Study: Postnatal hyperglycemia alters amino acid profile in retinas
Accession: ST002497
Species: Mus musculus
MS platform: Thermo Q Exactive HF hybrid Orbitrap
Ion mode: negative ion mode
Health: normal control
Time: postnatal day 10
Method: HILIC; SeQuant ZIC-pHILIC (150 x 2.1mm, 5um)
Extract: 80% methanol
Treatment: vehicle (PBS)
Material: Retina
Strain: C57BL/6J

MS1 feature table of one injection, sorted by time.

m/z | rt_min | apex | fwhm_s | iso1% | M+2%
440.021 | 16.92 | 6.1e4 | 23 | - | -
191.066 | 16.92 | 3.0e4 | 17 | - | -
94.996 | 16.92 | 2.4e4 | 13 | - | -
91.039 | 16.92 | 2.1e4 | 17 | - | -
91.036 | 16.92 | 2.0e4 | 14 | - | -
98.966 | 16.94 | 1.9e4 | 6 | - | -
383.000 | 16.94 | 1.7e4 | 12 | 32 | -
196.061 | 16.97 | 8.0e4 | 15 | - | -
93.018 | 16.97 | 4.5e4 | 26 | - | -
301.958 | 16.97 | 2.1e4 | 7 | - | -
532.543 | 16.97 | 2.0e4 | 18 | - | -
320.375 | 16.97 | 1.7e4 | 15 | - | -
361.017 | 16.97 | 1.7e4 | 23 | - | -
419.987 | 16.99 | 1.5e5 | 14 | 14 | -
319.960 | 16.99 | 1.5e5 | 7 | 12 | -
146.045 | 16.99 | 1.1e5 | 14 | 4 | -
128.526 | 16.99 | 9.7e4 | 14 | - | -
284.041 | 16.99 | 8.6e4 | 14 | 11 | -
320.162 | 16.99 | 8.5e4 | 15 | 21 | -
358.009 | 16.99 | 8.0e4 | 17 | 13 | -
685.096 | 16.99 | 7.0e4 | 17 | 32 | -
137.531 | 16.99 | 4.8e4 | 14 | - | -
502.013 | 16.99 | 3.5e4 | 15 | 17 | -
707.079 | 16.99 | 3.5e4 | 18 | - | -
173.008 | 16.99 | 3.5e4 | 26 | - | -
512.089 | 16.99 | 2.7e4 | 11 | - | -
679.078 | 16.99 | 2.2e4 | 14 | - | -
91.039 | 16.99 | 2.2e4 | 8 | - | -
258.061 | 16.99 | 1.8e4 | 17 | - | -
761.092 | 16.99 | 1.5e4 | 13 | - | -
424.036 | 17.02 | 6.1e4 | 15 | - | -
398.039 | 17.02 | 4.1e4 | 15 | - | -
294.993 | 17.02 | 3.4e4 | 26 | - | -
92.024 | 17.02 | 3.3e4 | 96 | - | -
150.521 | 17.02 | 2.7e4 | 8 | - | -
106.040 | 17.02 | 2.7e4 | 6 | - | -
135.030 | 17.02 | 2.0e4 | 352 | - | -
362.018 | 17.02 | 1.9e4 | 13 | - | -
478.005 | 17.02 | 1.7e4 | 14 | - | -
107.521 | 17.02 | 1.7e4 | 8 | - | -
213.063 | 17.02 | 1.7e4 | 14 | - | -
172.061 | 17.04 | 9.0e4 | 14 | 9 | -
380.029 | 17.04 | 4.6e4 | 17 | - | -
98.966 | 17.04 | 2.6e4 | 15 | - | -
302.145 | 17.04 | 2.2e4 | 13 | - | -
249.145 | 17.04 | 2.1e4 | 19 | - | -
423.039 | 17.04 | 1.7e4 | 15 | - | -
222.858 | 17.04 | 1.6e4 | 14 | - | -
358.017 | 17.08 | 1.9e4 | 19 | - | -
379.991 | 17.10 | 3.7e4 | 25 | - | -
190.971 | 17.10 | 2.7e4 | 18 | - | -
91.005 | 17.10 | 2.1e4 | 29 | - | -
91.038 | 17.12 | 1.8e4 | 26 | - | -
209.008 | 17.15 | 3.2e4 | 15 | - | -
401.973 | 17.15 | 1.7e4 | 11 | - | -
413.015 | 17.15 | 1.7e4 | 22 | - | -
386.008 | 17.17 | 7.8e4 | 28 | - | -
483.985 | 17.17 | 2.7e4 | 11 | - | -
74.993 | 17.17 | 1.8e4 | 551 | - | -
407.990 | 17.19 | 2.4e4 | 15 | - | -
147.029 | 17.21 | 4.0e4 | 41 | - | -
272.883 | 17.21 | 1.8e4 | 71 | - | -
194.905 | 17.24 | 1.5e5 | 115 | - | -
235.953 | 17.24 | 1.0e5 | 112 | - | -
208.934 | 17.24 | 2.5e4 | 61 | - | -
180.951 | 17.26 | 2.2e4 | 112 | - | -
94.996 | 17.28 | 2.6e4 | 15 | - | -
195.905 | 17.28 | 2.2e4 | 108 | - | -
117.927 | 17.28 | 2.0e4 | 118 | - | -
175.024 | 17.28 | 2.0e4 | 93 | - | -
96.976 | 17.31 | 7.4e4 | 14 | - | -
192.919 | 17.35 | 4.0e4 | 109 | - | -
94.963 | 17.35 | 2.6e4 | 22 | - | -
280.873 | 17.35 | 2.3e4 | 104 | - | -
194.939 | 17.35 | 2.3e4 | 18 | - | -
92.024 | 17.38 | 2.4e4 | 26 | - | -
224.915 | 17.40 | 8.2e4 | 111 | - | -
118.950 | 17.42 | 3.1e4 | 116 | - | -
94.963 | 17.42 | 2.7e4 | 7 | - | -
196.928 | 17.42 | 2.3e4 | 19 | - | -
260.892 | 17.42 | 1.7e4 | 91 | - | -
91.005 | 17.42 | 1.5e4 | 6 | - | -
238.910 | 17.45 | 1.6e4 | 71 | - | -
264.908 | 17.47 | 4.0e4 | 108 | - | -
124.006 | 17.49 | 7.8e4 | 101 | - | -
216.928 | 17.49 | 2.6e4 | 82 | - | -
313.931 | 17.49 | 2.5e4 | 108 | - | -
152.926 | 17.49 | 2.5e4 | 116 | - | -
216.918 | 17.49 | 1.9e4 | 101 | - | -
91.036 | 17.49 | 1.6e4 | 12 | - | -
232.924 | 17.51 | 6.8e4 | 313 | - | -
194.939 | 17.51 | 2.2e4 | 11 | - | -
94.996 | 17.54 | 2.4e4 | 11 | - | -
98.966 | 17.54 | 2.2e4 | 22 | - | -
238.900 | 17.54 | 1.5e4 | 101 | - | -
93.018 | 17.56 | 4.3e4 | 15 | - | -
94.962 | 17.56 | 2.9e4 | 12 | - | -
171.074 | 17.58 | 1.8e4 | 25 | - | -
154.946 | 17.61 | 8.5e4 | 90 | - | -
158.943 | 17.63 | 1.1e5 | 115 | - | -
92.024 | 17.63 | 2.6e4 | 19 | - | -
158.933 | 17.65 | 4.0e4 | 118 | - | -
98.966 | 17.68 | 2.1e4 | 19 | - | -
194.939 | 17.72 | 2.4e4 | 26 | - | -
94.963 | 17.74 | 2.9e4 | 24 | - | -
91.039 | 17.74 | 1.7e4 | 40 | - | -
91.005 | 17.74 | 1.6e4 | 10 | - | -
93.018 | 17.77 | 4.2e4 | 6 | - | -
136.961 | 17.77 | 2.7e4 | 117 | - | -
330.880 | 17.77 | 1.7e4 | 98 | - | -
196.928 | 17.79 | 2.5e4 | 91 | - | -
236.921 | 17.79 | 1.9e4 | 107 | - | -
258.891 | 17.84 | 2.7e4 | 107 | - | -
94.996 | 17.95 | 2.9e4 | 44 | - | -
91.037 | 17.95 | 1.7e4 | 40 | - | -
98.966 | 18.00 | 2.4e4 | 39 | - | -
91.039 | 18.02 | 2.0e4 | 8 | - | -
346.845 | 18.02 | 1.7e4 | 103 | - | -
159.113 | 18.05 | 3.2e4 | 24 | - | -
264.899 | 18.05 | 1.6e4 | 105 | - | -
147.029 | 18.07 | 2.9e4 | 60 | - | -
449.105 | 18.09 | 5.6e4 | 15 | 20 | -
93.018 | 18.09 | 4.1e4 | 22 | - | -
224.048 | 18.12 | 1.8e4 | 15 | - | -
180.957 | 18.14 | 1.8e4 | 110 | - | -
91.039 | 18.21 | 1.8e4 | 10 | - | -
153.066 | 18.23 | 5.0e4 | 29 | 9 | -
166.053 | 18.25 | 9.1e4 | 430 | - | -
334.896 | 18.28 | 3.1e4 | 104 | - | -
145.051 | 18.28 | 2.8e4 | 6 | - | -
94.962 | 18.30 | 2.8e4 | 37 | - | -
91.005 | 18.30 | 1.7e4 | 36 | - | -
306.167 | 18.35 | 6.0e4 | 22 | 14 | -
93.018 | 18.35 | 4.0e4 | 8 | - | -
244.166 | 18.35 | 2.5e4 | 22 | - | -
91.029 | 18.37 | 2.0e4 | 14 | - | -
94.963 | 18.44 | 2.6e4 | 7 | - | -
94.996 | 18.44 | 2.4e4 | 7 | - | -
109.040 | 18.49 | 5.5e4 | 24 | - | -
92.024 | 18.49 | 3.8e4 | 42 | - | -
145.051 | 18.49 | 3.4e4 | 10 | - | -
132.056 | 18.49 | 2.9e4 | 24 | - | -
163.062 | 18.49 | 2.4e4 | 24 | - | -
323.146 | 18.49 | 1.8e4 | 25 | - | -
81.045 | 18.49 | 1.7e4 | 88 | - | -
107.035 | 18.51 | 1.1e5 | 22 | - | -
294.903 | 18.51 | 4.7e4 | 107 | - | -
83.024 | 18.51 | 4.4e4 | 86 | - | -
93.018 | 18.51 | 3.8e4 | 19 | - | -
122.035 | 18.51 | 2.3e4 | 22 | - | -
131.035 | 18.51 | 2.1e4 | 17 | - | -
136.050 | 18.51 | 2.0e4 | 21 | - | -
148.051 | 18.51 | 1.9e4 | 22 | - | -
120.056 | 18.51 | 1.6e4 | 10 | - | -
121.051 | 18.51 | 1.6e4 | 22 | - | -
98.966 | 18.58 | 1.7e4 | 10 | - | -
288.886 | 18.60 | 1.6e4 | 103 | - | -
112.936 | 18.62 | 6.2e4 | 15 | - | -
272.921 | 18.62 | 1.8e4 | 108 | - | -
262.907 | 18.65 | 6.5e4 | 104 | - | -
194.939 | 18.65 | 2.8e4 | 25 | - | -
196.935 | 18.65 | 2.5e4 | 107 | - | -
328.879 | 18.67 | 3.8e4 | 105 | - | -
91.039 | 18.67 | 1.8e4 | 29 | - | -
268.924 | 18.72 | 2.1e4 | 107 | - | -
224.906 | 18.76 | 2.7e4 | 112 | - | -
98.966 | 18.76 | 1.9e4 | 14 | - | -
222.914 | 18.78 | 9.6e4 | 111 | - | -
92.024 | 18.78 | 3.9e4 | 12 | - | -
145.051 | 18.78 | 2.9e4 | 7 | - | -
131.035 | 18.78 | 2.4e4 | 6 | - | -
194.939 | 18.81 | 2.8e4 | 11 | - | -
91.038 | 18.81 | 2.0e4 | 17 | - | -
93.018 | 18.92 | 4.1e4 | 15 | - | -
194.939 | 18.99 | 2.1e4 | 14 | - | -
98.966 | 19.04 | 1.9e4 | 18 | - | -
93.018 | 19.07 | 4.4e4 | 7 | - | -
114.935 | 19.09 | 5.0e4 | 266 | - | -
357.027 | 19.09 | 4.0e4 | 33 | 13 | -
165.039 | 19.09 | 2.6e4 | 149 | - | -
91.029 | 19.09 | 1.6e4 | 23 | - | -
327.031 | 19.11 | 2.0e4 | 36 | - | -
145.129 | 19.11 | 1.9e4 | 29 | - | -
198.953 | 19.11 | 1.6e4 | 284 | - | -
397.019 | 19.11 | 1.5e4 | 33 | - | -
229.080 | 19.13 | 7.6e4 | 29 | 8 | -
291.055 | 19.13 | 5.9e4 | 26 | 10 | -
91.039 | 19.13 | 1.7e4 | 19 | - | -
287.029 | 19.13 | 1.6e4 | 25 | - | -
185.090 | 19.16 | 1.4e5 | 26 | 6 | -
251.062 | 19.16 | 5.7e4 | 23 | - | -
219.066 | 19.16 | 5.1e4 | 26 | 8 | -
237.124 | 19.16 | 5.0e4 | 314 | - | -
260.873 | 19.16 | 3.4e4 | 22 | - | -
351.010 | 19.16 | 2.4e4 | 33 | - | -
146.094 | 19.16 | 1.7e4 | 20 | - | -
319.063 | 19.18 | 1.5e5 | 22 | - | -
313.185 | 19.18 | 7.8e4 | 26 | 15 | -
147.029 | 19.18 | 2.9e4 | 73 | - | -
94.996 | 19.18 | 2.8e4 | 13 | - | -
287.039 | 19.18 | 2.8e4 | 30 | - | -
154.061 | 19.18 | 2.3e4 | 34 | - | -
241.086 | 19.18 | 2.0e4 | 26 | - | -
265.057 | 19.20 | 6.2e4 | 26 | 6 | -
230.075 | 19.20 | 3.1e4 | 36 | - | -
118.941 | 19.22 | 6.9e4 | 368 | - | -
194.939 | 19.22 | 2.1e4 | 19 | - | -
93.018 | 19.27 | 5.0e4 | 12 | - | -
169.097 | 19.27 | 4.5e4 | 101 | - | -
285.038 | 19.27 | 3.4e4 | 31 | - | -
259.058 | 19.31 | 1.8e4 | 33 | - | -
93.018 | 19.33 | 4.8e4 | 14 | - | -
94.963 | 19.33 | 2.8e4 | 33 | - | -
94.996 | 19.36 | 2.8e4 | 12 | - | -
158.924 | 19.38 | 5.0e4 | 20 | - | -
118.917 | 19.38 | 3.6e4 | 22 | - | -
145.051 | 19.38 | 2.7e4 | 14 | - | -
122.035 | 19.38 | 2.4e4 | 15 | - | -
163.062 | 19.38 | 2.4e4 | 12 | - | -
131.035 | 19.38 | 2.1e4 | 14 | - | -
136.050 | 19.38 | 2.1e4 | 14 | - | -
391.002 | 19.38 | 1.9e4 | 40 | - | -
91.029 | 19.38 | 1.7e4 | 15 | - | -
92.024 | 19.40 | 4.0e4 | 115 | - | -
340.840 | 19.40 | 4.0e4 | 19 | - | -
94.996 | 19.45 | 2.8e4 | 19 | - | -
362.822 | 19.45 | 2.0e4 | 18 | - | -
91.039 | 19.56 | 1.7e4 | 10 | - | -
93.018 | 19.59 | 4.6e4 | 22 | - | -
194.939 | 19.59 | 2.6e4 | 11 | - | -
91.036 | 19.61 | 1.9e4 | 41 | - | -
195.905 | 19.61 | 1.9e4 | 42 | - | -
268.924 | 19.66 | 2.0e4 | 37 | - | -
194.939 | 19.68 | 2.1e4 | 21 | - | -
91.005 | 19.68 | 1.8e4 | 24 | - | -
264.908 | 19.70 | 2.7e4 | 37 | - | -
334.896 | 19.72 | 3.0e4 | 37 | - | -
94.996 | 19.75 | 2.0e4 | 14 | - | -
398.824 | 19.79 | 3.0e4 | 17 | - | -
288.886 | 19.79 | 1.6e4 | 31 | - | -
94.963 | 19.91 | 2.7e4 | 16 | - | -
154.946 | 19.96 | 9.4e4 | 143 | - | -
94.996 | 19.98 | 2.9e4 | 19 | - | -
91.037 | 19.98 | 1.8e4 | 15 | - | -
95.979 | 20.00 | 1.2e5 | 443 | - | -
173.957 | 20.00 | 7.6e4 | 334 | 14 | -
174.954 | 20.05 | 4.8e4 | 281 | - | -
293.063 | 20.05 | 3.0e4 | 25 | - | -
107.933 | 20.09 | 6.4e4 | 312 | - | -
178.059 | 20.09 | 4.2e4 | 28 | 8 | -
295.033 | 20.09 | 2.7e4 | 29 | - | -
147.029 | 20.09 | 2.7e4 | 34 | - | -
93.018 | 20.11 | 4.4e4 | 16 | - | -
229.061 | 20.11 | 3.7e4 | 28 | 9 | -
174.100 | 20.14 | 3.3e4 | 23 | - | -
170.996 | 20.14 | 2.1e4 | 220 | - | -
369.198 | 20.16 | 5.8e4 | 19 | 13 | -
279.068 | 20.16 | 3.6e4 | 28 | - | -
182.108 | 20.16 | 2.2e4 | 28 | - | -
257.086 | 20.18 | 4.7e4 | 25 | 10 | -
138.092 | 20.18 | 3.3e4 | 24 | - | -
94.963 | 20.18 | 2.9e4 | 45 | - | -
315.045 | 20.18 | 2.3e4 | 31 | - | -
245.087 | 20.18 | 2.2e4 | 24 | - | -
156.077 | 20.18 | 2.2e4 | 23 | - | -
91.005 | 20.18 | 1.9e4 | 33 | - | -
271.081 | 20.18 | 1.7e4 | 27 | - | -
235.078 | 20.20 | 1.2e5 | 28 | 6 | -
347.216 | 20.20 | 2.9e4 | 16 | - | -
258.082 | 20.20 | 2.8e4 | 21 | - | -
335.026 | 20.20 | 2.6e4 | 31 | - | -
391.180 | 20.20 | 2.3e4 | 21 | - | -
379.206 | 20.20 | 2.2e4 | 19 | - | -
400.998 | 20.20 | 2.0e4 | 33 | - | -
173.144 | 20.22 | 1.9e4 | 27 | - | -
301.050 | 20.27 | 6.7e4 | 31 | - | -
205.094 | 20.27 | 5.2e4 | 29 | - | -
341.043 | 20.29 | 2.1e4 | 38 | - | -
93.018 | 20.31 | 4.9e4 | 41 | - | -
91.039 | 20.31 | 2.0e4 | 52 | - | -
94.963 | 20.38 | 2.7e4 | 19 | - | -
96.976 | 20.40 | 8.6e4 | 252 | - | -
94.996 | 20.45 | 2.8e4 | 27 | - | -
91.036 | 20.45 | 1.8e4 | 34 | - | -
98.966 | 20.45 | 1.7e4 | 7 | - | -
313.931 | 20.47 | 2.1e4 | 165 | - | -
195.905 | 20.54 | 1.8e4 | 64 | - | -
194.939 | 20.56 | 2.0e4 | 31 | - | -
187.119 | 20.59 | 7.2e4 | 26 | - | -
118.917 | 20.61 | 2.9e4 | 39 | - | -
107.035 | 20.63 | 4.7e4 | 21 | - | -
280.873 | 20.75 | 1.6e4 | 178 | - | -
258.891 | 20.77 | 2.0e4 | 146 | - | -
94.963 | 20.84 | 2.7e4 | 28 | - | -
91.039 | 20.86 | 1.9e4 | 71 | - | -
93.018 | 20.91 | 4.1e4 | 6 | - | -
194.939 | 20.91 | 2.3e4 | 20 | - | -
94.996 | 20.96 | 2.6e4 | 13 | - | -
91.005 | 21.17 | 1.8e4 | 62 | - | -
154.946 | 21.21 | 6.6e4 | 14 | - | -
140.964 | 21.21 | 1.6e4 | 188 | - | -
134.960 | 21.23 | 2.1e4 | 472 | - | -
98.966 | 21.23 | 2.0e4 | 55 | - | -
180.957 | 21.26 | 2.0e4 | 192 | - | -
91.037 | 21.26 | 1.7e4 | 12 | - | -
94.996 | 21.28 | 2.6e4 | 11 | - | -
154.946 | 21.33 | 6.4e4 | 26 | - | -
93.018 | 21.33 | 4.8e4 | 11 | - | -
92.024 | 21.37 | 3.5e4 | 35 | - | -
122.035 | 21.39 | 1.6e4 | 11 | - | -
93.018 | 21.44 | 4.6e4 | 22 | - | -
94.963 | 21.44 | 2.4e4 | 14 | - | -
346.845 | 21.49 | 1.7e4 | 130 | - | -
94.996 | 21.56 | 2.5e4 | 18 | - | -
91.037 | 21.56 | 1.8e4 | 18 | - | -
91.005 | 21.69 | 1.8e4 | 14 | - | -
92.024 | 21.72 | 3.4e4 | 50 | - | -
196.935 | 21.74 | 3.0e4 | 215 | - | -
94.996 | 21.78 | 2.6e4 | 14 | - | -
254.919 | 21.83 | 3.1e4 | 183 | - | -
93.018 | 21.86 | 4.5e4 | 15 | - | -
94.963 | 21.86 | 2.5e4 | 15 | - | -
246.929 | 21.86 | 1.6e4 | 213 | - | -
222.914 | 21.90 | 1.2e5 | 221 | - | -
94.963 | 22.02 | 2.5e4 | 11 | - | -
96.976 | 22.04 | 7.8e4 | 43 | - | -
91.039 | 22.04 | 2.1e4 | 32 | - | -
94.996 | 22.11 | 2.6e4 | 14 | - | -
406.902 | 22.13 | 2.8e4 | 208 | - | -
91.006 | 22.15 | 1.6e4 | 7 | - | -
204.913 | 22.18 | 2.3e4 | 228 | - | -
256.890 | 22.18 | 1.5e4 | 155 | - | -
91.036 | 22.20 | 1.9e4 | 17 | - | -
94.996 | 22.25 | 2.0e4 | 6 | - | -
94.963 | 22.32 | 2.6e4 | 14 | - | -
93.018 | 22.36 | 4.5e4 | 7 | - | -
250.947 | 22.36 | 3.2e4 | 167 | - | -
91.037 | 22.36 | 1.9e4 | 8 | - | -
94.996 | 22.39 | 2.6e4 | 6 | - | -
235.904 | 22.39 | 2.1e4 | 184 | - | -
91.039 | 22.43 | 1.9e4 | 19 | - | -
314.886 | 22.43 | 1.7e4 | 161 | - | -
96.976 | 22.46 | 7.5e4 | 87 | - | -
328.925 | 22.48 | 3.2e4 | 185 | - | -
194.939 | 22.50 | 2.0e4 | 58 | - | -
93.018 | 22.52 | 5.1e4 | 14 | - | -
94.963 | 22.57 | 2.5e4 | 11 | - | -
91.005 | 22.57 | 1.8e4 | 15 | - | -
106.040 | 22.59 | 7.0e4 | 6 | - | -
94.996 | 22.64 | 2.5e4 | 11 | - | -
96.959 | 22.80 | 1.5e5 | 58 | - | -
94.963 | 22.82 | 2.5e4 | 11 | - | -
354.879 | 22.82 | 1.8e4 | 104 | - | -
224.906 | 22.85 | 3.0e4 | 218 | - | -
91.039 | 22.87 | 2.2e4 | 14 | - | -
93.018 | 22.94 | 4.8e4 | 12 | - | -
262.907 | 22.96 | 8.9e4 | 217 | - | -
172.969 | 22.96 | 3.7e4 | 230 | - | -
91.039 | 22.98 | 2.1e4 | 22 | - | -
194.951 | 22.98 | 2.0e4 | 185 | - | -
146.965 | 23.17 | 1.2e5 | 147 | - | -
93.018 | 23.19 | 4.8e4 | 8 | - | -
308.883 | 23.19 | 1.8e4 | 84 | - | -
288.887 | 23.24 | 3.5e4 | 126 | - | -
264.908 | 23.24 | 2.8e4 | 222 | - | -
308.889 | 23.26 | 1.8e4 | 55 | - | -
94.996 | 23.28 | 2.3e4 | 10 | - | -
255.900 | 23.28 | 2.2e4 | 118 | - | -
106.040 | 23.31 | 6.9e4 | 10 | - | -
93.018 | 23.31 | 4.9e4 | 10 | - | -
107.035 | 23.31 | 1.7e4 | 10 | - | -
328.879 | 23.33 | 6.8e4 | 214 | - | -
92.024 | 23.33 | 3.9e4 | 84 | - | -
91.039 | 23.35 | 2.0e4 | 12 | - | -
394.851 | 23.38 | 4.6e4 | 83 | - | -
361.865 | 23.38 | 1.6e4 | 69 | - | -
94.996 | 23.42 | 2.3e4 | 8 | - | -
264.899 | 23.42 | 2.1e4 | 214 | - | -
341.869 | 23.42 | 1.7e4 | 73 | - | -
93.018 | 23.45 | 5.0e4 | 11 | - | -
94.996 | 23.49 | 2.2e4 | 10 | - | -
200.897 | 23.56 | 1.7e4 | 30 | - | -
156.907 | 23.58 | 1.2e5 | 25 | 19 | 30
160.909 | 23.61 | 3.4e4 | 26 | - | -
228.934 | 23.61 | 1.6e4 | 24 | - | -
93.018 | 23.65 | 4.5e4 | 11 | - | -
94.996 | 23.70 | 2.1e4 | 8 | - | -
112.050 | 23.82 | 1.1e5 | 53 | 4 | -
500.815 | 23.86 | 2.2e4 | 65 | - | -
93.018 | 23.88 | 5.2e4 | 17 | - | -
434.843 | 23.88 | 2.8e4 | 87 | - | -
94.963 | 23.88 | 2.4e4 | 28 | - | -
310.877 | 23.88 | 2.0e4 | 99 | - | -
370.872 | 23.88 | 1.8e4 | 86 | - | -
100.966 | 23.88 | 1.6e4 | 12 | - | -
96.976 | 23.93 | 6.4e4 | 17 | - | -
353.888 | 23.93 | 2.2e4 | 31 | - | -
416.842 | 23.93 | 1.6e4 | 62 | - | -
258.909 | 23.95 | 2.5e4 | 64 | - | -
94.962 | 23.95 | 2.2e4 | 15 | - | -
